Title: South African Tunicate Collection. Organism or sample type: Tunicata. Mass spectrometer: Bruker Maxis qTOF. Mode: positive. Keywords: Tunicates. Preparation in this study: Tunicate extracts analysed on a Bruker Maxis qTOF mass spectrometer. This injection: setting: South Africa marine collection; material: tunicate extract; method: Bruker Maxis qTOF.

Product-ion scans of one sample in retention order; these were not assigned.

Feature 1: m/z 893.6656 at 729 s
above 20% of base peak:
891.662,893.672
5-20%:
253.195,380.424,477.309,764.500,889.723,890.672

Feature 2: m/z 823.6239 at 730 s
above 20% of base peak:
821.612,823.628
5-20%:
184.073,478.326,820.578,820.629,820.676,821.698

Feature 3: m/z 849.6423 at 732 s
above 20% of base peak:
849.640
5-20%:
847.119,847.632
below 5%:
157.124,305.098,845.610,846.773,848.106

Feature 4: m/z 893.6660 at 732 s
above 20% of base peak:
891.652,893.667
5-20%:
208.102,253.112,359.236,509.787,645.518,889.606,889.706,890.646

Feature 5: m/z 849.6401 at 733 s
above 20% of base peak:
847.627,849.643
below 5%:
182.190,277.113,309.274,436.231,462.290,531.389,674.524,845.600,845.755,846.517,846.610,848.138

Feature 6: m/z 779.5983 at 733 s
above 20% of base peak:
777.580,779.602
5-20%:
122.098,184.074,193.088,267.088,319.230,403.272,411.323
below 5%:
775.507,775.568,776.544,778.015

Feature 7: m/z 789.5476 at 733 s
above 20% of base peak:
786.586,787.584,789.547
5-20%:
108.084,184.075,279.087,505.275,565.298,566.299,619.413,677.425,678.427,680.465,698.517,729.524,785.479,785.664,786.048
below 5%:
235.094,251.091,772.495,786.480

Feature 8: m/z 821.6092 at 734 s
above 20% of base peak:
821.608
5-20%:
184.072,383.920,392.275,550.400,818.643,819.557,819.615,819.653
below 5%:
819.770

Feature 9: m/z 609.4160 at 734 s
above 20% of base peak:
609.416
below 5%:
297.242,331.201,355.065,369.208,370.210,430.776,441.229,442.222,442.700,566.375,594.560,606.369,606.422,606.591,607.322,607.499,607.568

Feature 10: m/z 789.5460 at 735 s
above 20% of base peak:
786.593,789.546
5-20%:
207.102,217.082,235.096,279.086,361.230,376.171,405.816,455.257,505.269,565.297,617.406,619.414,643.539,674.447,676.474,677.421,678.433,730.539,785.556,787.583

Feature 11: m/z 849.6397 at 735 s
above 20% of base peak:
847.627,849.642
5-20%:
847.920
below 5%:
182.189,323.117,689.506,847.034

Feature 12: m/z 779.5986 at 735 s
above 20% of base peak:
777.582,779.599
5-20%:
117.100,184.073,776.561
below 5%:
465.275,637.512,778.026

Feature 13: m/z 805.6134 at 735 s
above 20% of base peak:
805.615
5-20%:
184.075,802.584,803.593
below 5%:
310.282,321.870,722.972,801.570,801.610,802.083,802.869,803.467

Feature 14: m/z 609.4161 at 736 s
above 20% of base peak:
609.418
below 5%:
183.021,239.077,296.305,332.221,347.252,355.070,369.210,441.226,442.231,443.221,577.580,606.364,606.427

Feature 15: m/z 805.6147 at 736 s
above 20% of base peak:
803.598,805.616
5-20%:
802.611,803.514
below 5%:
184.075,189.024,214.151,699.385,801.578,802.026,802.101,802.521,804.099

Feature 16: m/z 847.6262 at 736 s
above 20% of base peak:
847.624
5-20%:
375.243,843.610,844.607,845.613
below 5%:
784.575,844.073,845.543

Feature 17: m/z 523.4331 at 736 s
above 20% of base peak:
523.432
5-20%:
305.303

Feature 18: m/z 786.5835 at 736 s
above 20% of base peak:
235.096,251.092,261.075,279.089,280.086,297.099,505.280,617.401,618.405,677.428,678.426,729.529,783.553,784.573,786.587
5-20%:
207.105,208.104,217.091,565.309,679.427,730.532,747.597

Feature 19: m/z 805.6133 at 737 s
above 20% of base peak:
803.603,805.615
5-20%:
801.596
below 5%:
261.205,403.338,513.333,532.974,802.751

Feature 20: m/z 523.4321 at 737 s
above 20% of base peak:
523.434
5-20%:
477.297,491.919
below 5%:
290.275

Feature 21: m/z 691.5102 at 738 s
above 20% of base peak:
689.498,691.511
5-20%:
467.263,577.373,578.373,579.391,580.390,688.545
below 5%:
166.127,220.109,296.865,449.246,453.297,465.253,581.392,688.512,689.655

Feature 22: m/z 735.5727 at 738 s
above 20% of base peak:
733.563,735.576
5-20%:
350.236,441.226,497.282,579.355,732.531,733.459
below 5%:
498.278,500.290,731.549,732.659,733.683

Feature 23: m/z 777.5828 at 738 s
above 20% of base peak:
777.588
5-20%:
145.080,184.075,220.133,261.104,262.272,263.168,290.150,391.291,392.299,773.552,774.594,774.868,775.548,775.602
below 5%:
336.157

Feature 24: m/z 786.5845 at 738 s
above 20% of base peak:
207.103,235.096,279.089,297.099,617.406,618.410,677.425,729.530,730.534,786.588
5-20%:
189.092,217.086,251.094,261.076,280.090,305.174,353.166,505.285,595.418,673.461,674.468,784.574

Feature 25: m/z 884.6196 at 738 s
above 20% of base peak:
884.631
5-20%:
145.106,170.091,302.170,328.157,374.162,392.164,449.254,772.504,824.597,825.613,826.608,881.637,882.657
below 5%:
330.165,346.167,356.146,376.158,881.582

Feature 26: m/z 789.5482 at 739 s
above 20% of base peak:
279.089,789.552
5-20%:
207.104,233.083,235.098,251.092,280.091,297.100,617.402,677.424,729.530,730.536,786.587,787.593
below 5%:
161.097,205.084,353.164,505.278,565.298,618.408,674.464,678.434

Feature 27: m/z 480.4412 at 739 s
above 20% of base peak:
480.444
5-20%:
142.161,254.286,270.278,294.280
below 5%:
140.144,141.154,156.173,157.180,158.156,166.163,230.011,252.272,256.274,266.286,271.279,285.300,295.278,296.295,378.405,379.413,477.425

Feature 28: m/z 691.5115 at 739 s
above 20% of base peak:
689.501,691.514
5-20%:
467.262,579.384,580.396
below 5%:
151.082,309.273,353.124,355.135,379.772,447.246,449.256,465.251,503.299,505.306,577.373,581.413,586.524,635.454,674.518,688.528,689.656

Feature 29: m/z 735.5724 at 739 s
above 20% of base peak:
733.559,735.576
5-20%:
297.146,392.260,409.270,497.286,521.393,539.394,605.446,733.476
below 5%:
279.142,391.271,522.410,716.481,731.716,733.658

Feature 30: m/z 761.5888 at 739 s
above 20% of base peak:
759.579,761.592
5-20%:
757.563,758.574,759.513
below 5%:
184.074,246.146,251.104,279.087,290.139,291.143,432.249,477.312,502.166,646.455,647.448,759.243
